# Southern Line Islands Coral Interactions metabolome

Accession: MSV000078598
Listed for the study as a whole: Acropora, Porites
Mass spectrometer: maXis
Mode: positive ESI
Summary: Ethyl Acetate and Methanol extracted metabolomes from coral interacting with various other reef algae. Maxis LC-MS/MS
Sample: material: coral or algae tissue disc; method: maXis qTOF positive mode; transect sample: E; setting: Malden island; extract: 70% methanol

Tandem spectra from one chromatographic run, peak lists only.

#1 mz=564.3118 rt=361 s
# m/z,relative abundance
104.107,64
105.080,42
146.984,32
271.126,29
279.181,28
289.148,34
312.852,39
321.230,35
331.259,28
365.188,34
369.120,28
411.148,32
442.990,32
505.238,75
505.314,29
506.239,100
507.233,28
539.230,30
547.772,40
561.298,46
562.307,39
562.383,29

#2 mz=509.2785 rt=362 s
# m/z,relative abundance
129.920,23
159.123,16
181.811,20
191.103,17
207.064,18
233.089,19
235.132,21
235.156,18
236.149,15
295.190,19
306.969,19
307.189,18
326.103,18
348.210,17
402.929,24
404.793,18
460.755,22
471.208,15
477.164,23
506.964,16
507.279,21
509.274,100

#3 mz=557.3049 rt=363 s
# m/z,relative abundance
109.105,42
143.087,31
164.914,33
169.130,32
175.027,43
193.111,39
208.016,46
213.102,30
229.077,39
239.235,100
249.189,42
257.999,33
267.207,40
273.026,31
293.189,37
313.280,70
337.186,39
361.898,40
376.096,39
432.994,34
471.960,32
474.852,31

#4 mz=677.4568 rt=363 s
# m/z,relative abundance
104.105,81
115.037,67
163.061,77
167.148,69
173.134,77
261.213,67
289.148,71
310.228,73
311.228,100
323.148,63
333.116,62
362.890,73
407.826,85
434.295,73
437.193,85
447.151,69
492.129,73
523.913,85
563.843,75
591.132,75
615.861,71
633.364,77

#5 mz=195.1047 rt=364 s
# m/z,relative abundance
93.981,40
107.070,37
110.015,53
114.027,8
116.049,49
116.966,33
120.951,36
121.027,96
122.029,42
134.940,53
136.877,24
136.992,31
138.952,100
152.954,24
156.960,24
174.985,32

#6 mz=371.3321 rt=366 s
# m/z,relative abundance
101.061,23
118.082,21
119.083,20
123.119,18
161.130,17
209.091,17
217.116,20
221.878,21
223.044,17
226.134,21
229.936,22
232.099,20
233.040,20
243.084,19
256.888,17
268.263,100
269.268,29
270.137,17
301.129,17
311.056,20
343.063,21
354.882,20

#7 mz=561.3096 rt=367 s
# m/z,relative abundance
104.104,18
139.082,17
149.028,12
184.073,14
205.130,12
239.236,12
240.235,14
289.142,13
290.144,13
293.054,13
314.269,30
338.006,13
361.043,16
373.050,15
381.249,13
400.779,17
449.229,15
483.820,19
492.934,12
505.227,16
506.237,13
561.304,100

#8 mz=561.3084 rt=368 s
# m/z,relative abundance
104.109,30
131.086,17
146.983,29
183.237,16
198.977,22
207.136,14
249.105,17
291.229,15
311.059,14
319.075,15
365.195,16
375.171,15
401.432,14
402.094,20
406.918,18
437.191,15
505.233,77
516.188,16
524.305,15
558.275,15
559.249,17
561.303,100

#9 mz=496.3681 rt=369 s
# m/z,relative abundance
135.053,22
140.145,21
158.965,21
179.076,27
181.086,22
184.074,38
213.012,29
218.140,21
219.082,26
236.149,100
239.233,22
255.114,23
261.111,24
341.174,21
359.165,23
389.224,22
399.855,27
415.109,23
421.210,23
429.204,27
476.321,26
494.351,38

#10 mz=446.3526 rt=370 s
# m/z,relative abundance
94.068,27
132.104,26
139.082,24
139.921,23
141.054,22
144.103,28
156.040,21
162.109,21
187.153,22
203.207,23
234.099,23
236.149,100
237.158,53
238.154,24
254.155,21
309.160,22
321.041,22
384.363,23
386.848,24
392.250,27
428.333,24
444.302,23

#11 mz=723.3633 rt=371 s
# m/z,relative abundance
104.107,21
135.000,19
194.100,21
243.050,26
313.177,21
383.168,18
397.217,17
421.240,17
443.230,20
468.843,18
487.312,20
545.154,18
570.218,19
579.815,23
582.747,18
591.476,17
598.413,17
601.255,23
604.074,18
679.242,20
703.366,20
723.355,100

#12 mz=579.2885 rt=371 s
# m/z,relative abundance
146.982,13
212.977,13
233.001,12
242.272,13
282.968,13
320.150,13
323.041,16
342.054,13
353.265,100
354.271,24
375.225,13
396.293,14
399.179,13
422.825,13
434.885,13
443.464,16
463.288,16
488.771,14
548.071,14
556.133,13
576.351,13
577.289,13

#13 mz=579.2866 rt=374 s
# m/z,relative abundance
104.105,27
115.860,33
161.027,21
199.151,22
212.983,36
226.110,24
230.989,29
249.010,22
264.002,22
285.119,21
292.921,24
307.186,25
340.980,26
341.178,22
353.266,100
359.241,22
457.305,29
472.297,22
487.205,23
507.251,21
561.284,25
577.360,47

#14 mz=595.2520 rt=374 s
# m/z,relative abundance
139.077,38
184.078,29
238.145,29
265.142,34
266.957,32
294.237,32
301.212,30
301.989,27
302.148,32
309.174,27
313.204,34
357.210,28
385.937,30
460.904,41
486.064,39
494.893,28
495.269,32
502.756,28
536.235,28
555.152,30
593.234,33
595.257,100

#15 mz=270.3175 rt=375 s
# m/z,relative abundance
56.081,15
105.068,24
119.083,24
121.098,18
134.952,18
136.080,13
152.953,19
153.981,15
156.178,45
158.191,100
159.191,20
162.845,13
171.113,18
183.083,25
201.077,15
207.033,17
217.119,13
226.158,19
237.102,16
241.947,33
245.124,18
270.318,34

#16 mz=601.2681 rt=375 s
# m/z,relative abundance
137.062,28
190.993,25
191.147,28
242.284,53
298.833,26
300.114,25
306.179,26
319.161,29
319.218,29
337.106,29
337.179,26
344.030,24
347.668,28
356.857,26
393.445,34
410.221,25
423.311,26
428.080,31
460.302,25
545.311,28
599.355,25
601.262,100

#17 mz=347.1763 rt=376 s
# m/z,relative abundance
131.020,57
140.138,47
144.029,60
163.069,49
171.092,61
182.037,64
188.913,51
205.050,53
228.056,63
228.978,47
235.044,47
238.129,55
240.105,100
250.183,52
261.148,49
266.148,53
291.152,60
293.045,49
311.056,48
311.084,55
312.103,52
345.242,48

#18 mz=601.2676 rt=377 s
# m/z,relative abundance
95.084,42
147.085,40
237.120,42
251.134,35
257.191,38
289.148,37
290.070,40
306.008,42
331.262,41
333.210,47
335.128,38
337.095,60
337.165,40
347.167,38
350.982,36
380.203,40
405.169,48
405.999,36
423.306,100
459.210,40
484.118,43
561.341,36

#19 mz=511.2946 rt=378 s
# m/z,relative abundance
183.102,5
191.144,6
195.088,5
206.976,5
217.034,4
240.047,5
242.286,7
279.171,5
289.138,6
309.181,5
321.822,6
341.184,6
342.186,5
359.864,6
360.272,4
380.219,5
423.169,5
435.308,5
482.735,4
483.179,5
508.306,6
511.287,100

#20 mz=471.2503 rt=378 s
# m/z,relative abundance
102.026,28
113.002,50
149.134,26
159.115,28
171.116,30
189.004,29
191.147,23
195.102,24
211.024,23
236.151,100
242.951,26
252.198,23
264.129,26
279.850,27
282.105,30
313.095,25
349.162,24
359.268,29
371.360,26
410.165,24
413.881,34
450.246,24

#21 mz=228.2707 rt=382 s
# m/z,relative abundance
98.963,26
100.935,27
105.039,30
108.996,23
116.955,28
122.963,28
126.965,33
129.070,33
133.021,24
138.028,30
138.965,100
139.002,27
144.916,22
151.012,33
151.036,33
151.105,31
169.954,28
174.981,30
175.017,28
182.903,24
184.965,27
185.973,37

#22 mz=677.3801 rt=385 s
# m/z,relative abundance
135.114,11
191.083,10
226.952,10
251.096,8
264.245,8
283.250,9
335.218,7
367.108,10
402.222,7
413.267,9
415.365,8
419.199,7
420.193,9
444.127,10
455.154,8
458.387,8
515.325,9
625.814,8
638.233,10
670.988,8
675.435,8
677.377,100

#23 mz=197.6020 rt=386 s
# m/z,relative abundance
102.034,43
106.988,42
116.105,46
116.977,53
122.952,44
124.999,42
138.956,72
154.933,39
156.081,100
156.968,58
158.977,42
163.975,57
165.083,60
168.078,54
171.025,40
174.981,46
177.080,48
181.997,42
184.094,67
186.093,46
194.911,39
194.999,41

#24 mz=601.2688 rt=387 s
# m/z,relative abundance
107.089,23
119.085,19
153.056,21
159.080,22
192.009,20
221.149,36
233.144,23
270.235,20
302.004,25
323.209,23
333.171,28
391.214,20
391.305,20
407.179,23
438.178,23
452.102,20
465.316,20
487.268,25
491.848,22
513.312,22
535.176,24
601.270,100

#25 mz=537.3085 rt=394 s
# m/z,relative abundance
104.107,18
107.083,22
123.115,21
132.105,19
133.098,19
137.052,19
159.108,18
175.143,19
191.100,19
243.134,19
247.135,24
271.116,19
276.074,23
279.125,20
287.263,19
289.152,31
289.176,20
293.171,20
315.187,22
321.120,19
430.393,24
537.311,100

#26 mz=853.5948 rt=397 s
# m/z,relative abundance
141.146,39
149.098,31
318.212,33
375.255,40
397.260,35
454.207,40
455.218,38
461.255,37
463.304,46
514.295,34
515.293,40
528.200,39
542.044,33
628.345,35
708.663,47
725.173,37
758.142,33
768.044,31
773.547,32
780.754,38
851.231,33
853.584,100

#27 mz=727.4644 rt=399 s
# m/z,relative abundance
170.102,32
178.108,43
226.952,35
259.052,29
298.132,44
313.229,30
337.154,29
355.197,31
359.151,31
390.207,33
393.260,31
394.113,46
413.270,35
433.193,30
461.708,32
493.995,31
528.232,38
566.838,39
579.777,39
616.350,41
635.806,33
727.457,100

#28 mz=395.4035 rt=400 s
# m/z,relative abundance
105.072,33
115.090,32
119.085,51
133.062,29
136.080,30
139.110,31
140.144,100
147.119,36
151.114,33
172.096,31
177.999,28
187.104,33
201.054,39
205.013,27
215.050,32
275.237,30
296.964,29
308.184,29
313.049,29
356.109,36
367.195,32
371.249,27

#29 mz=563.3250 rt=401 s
# m/z,relative abundance
109.025,25
137.057,32
213.035,25
235.132,36
236.097,31
249.107,25
279.192,25
281.100,27
289.213,29
294.213,25
303.870,25
305.949,25
316.188,25
349.228,25
350.162,25
357.244,25
374.963,25
407.263,25
433.454,26
437.079,27
442.718,25
563.319,100

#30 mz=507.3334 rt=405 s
# m/z,relative abundance
97.064,13
119.046,13
126.974,14
147.946,14
183.112,15
205.092,13
221.110,13
225.046,14
278.207,13
289.111,13
295.149,13
313.276,36
343.193,19
344.033,15
361.197,13
397.195,13
413.213,15
420.233,13
436.284,19
441.170,16
505.336,31
507.326,100

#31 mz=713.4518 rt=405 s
# m/z,relative abundance
137.101,23
256.301,17
325.097,18
353.893,19
359.139,19
380.005,17
387.224,17
395.271,18
403.216,17
422.215,25
428.882,23
433.188,20
448.199,22
508.260,17
530.855,20
549.818,18
570.254,18
570.292,19
573.153,18
577.234,19
601.234,20
713.448,100

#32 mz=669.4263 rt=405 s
# m/z,relative abundance
161.092,55
315.028,51
321.165,50
349.172,49
383.216,65
403.204,46
407.195,48
413.253,45
421.299,55
424.299,52
433.022,48
505.871,54
514.308,56
543.225,50
549.226,45
580.135,49
595.242,64
597.312,56
599.293,46
601.273,76
602.255,100
603.232,55

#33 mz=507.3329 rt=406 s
# m/z,relative abundance
145.105,11
221.072,10
237.104,9
239.165,12
263.169,11
265.164,9
290.152,9
313.273,13
319.157,9
325.036,9
341.189,17
377.947,10
391.194,9
396.245,9
410.495,9
416.854,9
477.193,12
489.369,11
505.218,9
505.327,10
505.349,14
507.329,100

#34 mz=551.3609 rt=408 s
# m/z,relative abundance
123.080,10
166.993,9
189.124,8
191.984,8
200.093,8
235.098,9
247.179,12
263.198,8
301.143,8
327.215,8
346.178,9
372.270,9
379.218,8
435.063,9
453.224,9
491.075,9
521.224,8
530.398,8
533.349,9
548.393,16
549.393,12
551.353,100

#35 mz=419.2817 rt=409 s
# m/z,relative abundance
108.086,18
141.091,14
146.981,17
155.064,20
165.093,15
199.090,19
207.136,17
219.205,15
238.129,14
277.143,16
278.918,23
293.134,27
303.211,19
309.132,14
333.166,21
342.853,18
355.144,16
358.197,16
359.226,14
359.282,15
417.283,26
419.277,100

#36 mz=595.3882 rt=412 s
# m/z,relative abundance
104.107,54
117.999,60
157.106,61
212.066,57
219.167,51
253.115,71
253.144,56
255.120,68
270.315,100
313.211,55
319.179,65
325.190,55
357.139,54
366.135,51
397.212,49
443.472,67
488.198,50
488.867,55
552.262,55
560.623,52
569.361,50
593.403,65

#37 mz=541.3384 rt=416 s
# m/z,relative abundance
158.058,15
164.079,14
181.082,14
182.166,14
182.962,13
186.077,12
193.203,12
198.124,14
228.018,19
235.096,14
250.280,15
270.314,13
286.310,18
310.137,14
345.175,14
361.857,16
420.288,12
446.256,14
465.243,12
483.659,16
484.184,16
541.333,100

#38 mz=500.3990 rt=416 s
# m/z,relative abundance
144.102,20
145.101,15
149.132,13
152.075,16
177.124,13
236.151,96
251.043,16
281.968,14
297.061,14
313.268,15
347.858,14
367.798,14
391.195,14
395.291,17
410.294,16
427.516,17
439.233,19
439.316,15
471.286,19
482.380,23
485.310,14
500.394,100

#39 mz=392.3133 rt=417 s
# m/z,relative abundance
109.104,53
115.075,44
119.081,53
149.027,100
151.107,32
167.104,32
178.074,34
190.924,34
222.130,34
225.088,47
229.023,33
240.068,36
242.995,32
253.138,37
255.023,40
279.121,36
307.151,60
327.129,35
335.147,38
341.179,36
341.852,38
389.260,34

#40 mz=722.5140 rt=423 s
# m/z,relative abundance
133.087,100
165.098,47
175.098,96
209.120,58
247.217,52
249.139,48
250.183,51
269.209,60
309.181,49
324.083,46
347.164,47
375.248,48
376.253,85
421.251,45
451.286,46
489.269,45
517.244,55
518.307,54
547.344,46
608.328,57
706.542,46
719.480,82

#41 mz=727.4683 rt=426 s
# m/z,relative abundance
115.080,69
175.119,75
184.071,61
233.119,76
270.317,100
271.260,66
279.088,72
309.184,65
326.164,70
333.745,59
336.836,61
349.171,63
351.221,68
372.263,76
388.271,65
419.186,76
449.174,80
459.137,70
562.256,61
609.004,65
617.017,66
624.351,65

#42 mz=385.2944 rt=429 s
# m/z,relative abundance
107.087,71
109.104,58
121.105,59
131.084,49
137.141,63
153.054,59
160.126,54
163.074,61
165.091,50
166.999,66
167.037,67
167.071,49
167.113,55
176.103,49
183.089,63
257.281,67
259.126,58
271.318,100
286.320,58
296.906,54
311.193,50
315.152,53

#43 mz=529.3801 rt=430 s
# m/z,relative abundance
101.061,44
121.065,42
133.090,42
157.053,48
161.057,50
205.076,54
215.126,69
221.182,44
222.148,53
247.200,43
281.173,60
286.313,48
293.190,45
301.153,48
303.208,46
312.226,58
348.976,50
375.206,44
419.176,100
429.980,43
466.919,49
527.304,61

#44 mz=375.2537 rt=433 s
# m/z,relative abundance
95.088,14
99.045,14
111.043,14
124.089,16
143.080,15
145.103,16
148.853,15
160.994,15
161.092,14
173.061,21
177.032,15
203.151,16
207.004,15
221.025,15
230.924,16
259.809,20
301.036,14
311.158,17
315.210,15
322.144,14
325.162,15
375.250,100

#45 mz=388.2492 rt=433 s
# m/z,relative abundance
120.091,57
125.095,46
134.109,48
137.132,47
148.120,57
149.023,100
149.096,95
150.099,49
177.175,63
205.084,69
219.173,47
231.121,93
233.092,47
250.939,51
267.286,61
276.120,98
306.134,69
312.325,47
331.196,57
367.211,49
370.264,63
385.313,59

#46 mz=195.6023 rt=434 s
# m/z,relative abundance
91.056,35
95.049,40
111.080,32
112.993,42
119.083,19
125.044,45
132.943,33
138.952,88
147.080,41
156.965,100
163.086,35
165.090,47
167.972,38
168.088,51
169.951,24
174.968,72
177.087,61
186.087,55
189.042,30
191.075,53
193.080,37
194.050,53

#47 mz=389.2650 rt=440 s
# m/z,relative abundance
136.052,65
141.099,75
149.021,53
158.988,49
159.113,47
167.104,53
173.045,60
173.137,51
212.130,69
217.195,64
231.097,63
237.090,57
253.106,47
262.169,49
276.194,100
289.142,56
294.200,59
306.158,45
307.155,45
311.172,55
319.232,71
351.244,53

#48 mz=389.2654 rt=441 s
# m/z,relative abundance
122.059,59
123.119,63
135.120,92
139.110,68
149.025,100
151.073,66
153.059,65
169.016,68
182.973,61
191.066,63
191.133,65
216.092,59
225.145,73
261.152,62
276.124,63
276.183,65
293.054,75
306.314,68
321.177,76
333.124,70
343.251,68
371.855,61

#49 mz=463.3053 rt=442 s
# m/z,relative abundance
162.028,27
169.029,22
177.093,35
188.064,27
201.127,26
208.125,21
219.100,23
252.239,24
264.996,26
296.066,24
296.214,26
312.057,24
334.109,31
349.273,28
349.947,24
389.201,29
392.830,22
404.289,25
405.214,50
461.282,23
461.325,23
463.301,100

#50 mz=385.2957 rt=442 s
# m/z,relative abundance
109.063,21
113.058,17
119.083,17
123.119,17
135.081,21
153.014,18
155.064,17
167.117,18
176.111,37
209.154,21
210.085,17
214.919,19
226.895,17
231.059,18
232.925,19
256.120,24
276.127,19
290.107,19
293.190,19
307.175,20
329.154,17
385.293,100

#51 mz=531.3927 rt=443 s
# m/z,relative abundance
149.130,20
199.120,26
203.145,29
208.137,22
235.083,19
251.118,20
251.159,19
261.117,22
317.853,22
344.203,19
345.208,22
350.189,21
350.282,19
351.176,20
359.221,19
363.167,21
375.256,22
393.785,20
419.186,23
463.120,22
529.310,23
531.385,100

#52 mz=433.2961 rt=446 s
# m/z,relative abundance
112.997,29
156.075,30
169.093,28
190.113,26
193.061,32
233.113,26
239.070,33
265.191,36
277.133,30
277.209,34
295.190,26
302.868,30
319.232,26
323.309,27
333.236,28
371.292,30
375.267,29
385.972,27
415.287,34
431.240,28
431.272,57
433.298,100

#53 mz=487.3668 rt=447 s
# m/z,relative abundance
145.182,9
158.960,9
175.112,9
190.127,8
221.191,9
225.190,10
261.113,10
283.119,9
307.860,9
309.196,11
319.214,10
321.138,10
339.226,9
359.264,10
383.143,10
398.829,9
401.277,10
420.179,11
421.129,9
424.226,11
484.780,10
487.361,100

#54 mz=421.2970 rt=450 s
# m/z,relative abundance
99.982,27
109.100,28
111.080,30
131.020,35
161.044,28
161.100,29
175.109,35
192.111,28
193.089,31
249.126,29
260.910,30
283.152,29
291.883,34
293.146,48
295.190,28
304.989,34
309.205,30
319.186,29
333.207,27
335.212,34
403.271,36
419.276,100

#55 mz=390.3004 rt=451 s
# m/z,relative abundance
136.075,63
145.108,65
146.121,53
149.020,100
150.093,46
150.120,49
176.110,46
179.082,45
180.068,64
191.056,53
192.138,51
193.055,47
194.119,57
219.135,57
262.179,48
263.182,56
277.137,51
279.147,49
312.099,49
323.130,58
375.201,45
388.237,46

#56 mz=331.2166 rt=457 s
# m/z,relative abundance
111.044,81
136.885,29
167.068,75
187.077,92
192.067,100
203.100,85
211.091,85
229.101,15
241.987,31
249.903,87
255.213,65
263.124,75
264.893,48
267.055,75
329.202,98

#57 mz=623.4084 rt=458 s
# m/z,relative abundance
125.035,29
173.098,28
213.114,28
237.151,28
244.107,28
265.220,28
272.968,36
295.159,29
307.113,28
337.201,29
339.105,36
347.201,33
348.281,27
353.104,36
525.240,29
545.215,71
550.422,33
605.237,59
605.371,28
606.235,50
621.412,36
623.402,100

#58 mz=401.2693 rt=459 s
# m/z,relative abundance
109.011,54
124.124,49
165.997,62
168.073,64
191.023,48
191.106,55
199.027,47
211.148,47
231.039,53
231.215,48
261.187,59
287.314,58
287.341,68
323.159,55
338.980,61
340.804,49
343.196,47
343.259,47
344.196,59
345.268,60
399.266,47
399.307,100

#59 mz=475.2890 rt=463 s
# m/z,relative abundance
79.082,43
109.102,47
119.048,35
167.135,38
169.023,49
172.119,42
195.065,37
205.081,40
205.113,45
234.114,45
251.049,38
252.053,35
291.233,38
293.899,42
320.905,35
413.336,46
414.278,37
416.277,40
457.315,36
472.366,45
473.245,38
473.325,100

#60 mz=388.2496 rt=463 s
# m/z,relative abundance
121.116,24
125.060,22
133.089,25
134.100,41
144.079,22
150.067,29
164.156,29
166.120,39
167.107,33
176.107,83
224.912,22
253.109,26
276.117,93
276.193,35
277.124,23
278.240,22
303.128,33
303.170,22
335.157,24
341.178,100
342.174,39
388.245,62

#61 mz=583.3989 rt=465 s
# m/z,relative abundance
109.112,69
117.097,85
159.135,76
174.935,71
195.099,92
215.146,71
237.148,76
253.226,77
274.152,69
277.176,68
291.216,74
309.156,82
309.184,71
335.223,76
351.176,68
358.114,94
374.315,73
400.137,89
421.222,100
467.194,69
550.799,68
581.210,73

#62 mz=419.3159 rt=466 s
# m/z,relative abundance
157.123,82
165.093,68
171.058,68
182.125,74
193.077,70
207.104,67
207.144,67
245.130,81
301.198,100
325.194,82
329.201,81
335.194,77
349.191,81
361.114,68
361.277,77
371.103,98
375.332,77
391.139,70
417.171,74
417.324,70
417.368,77
417.435,81

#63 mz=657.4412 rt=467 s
# m/z,relative abundance
184.167,25
200.028,27
237.126,28
267.124,70
268.118,36
289.128,22
323.183,100
324.194,26
334.280,26
347.264,22
363.088,26
374.297,37
413.294,22
415.174,55
430.203,22
433.191,22
455.214,25
471.246,54
474.819,22
527.289,45
583.367,22
655.385,24
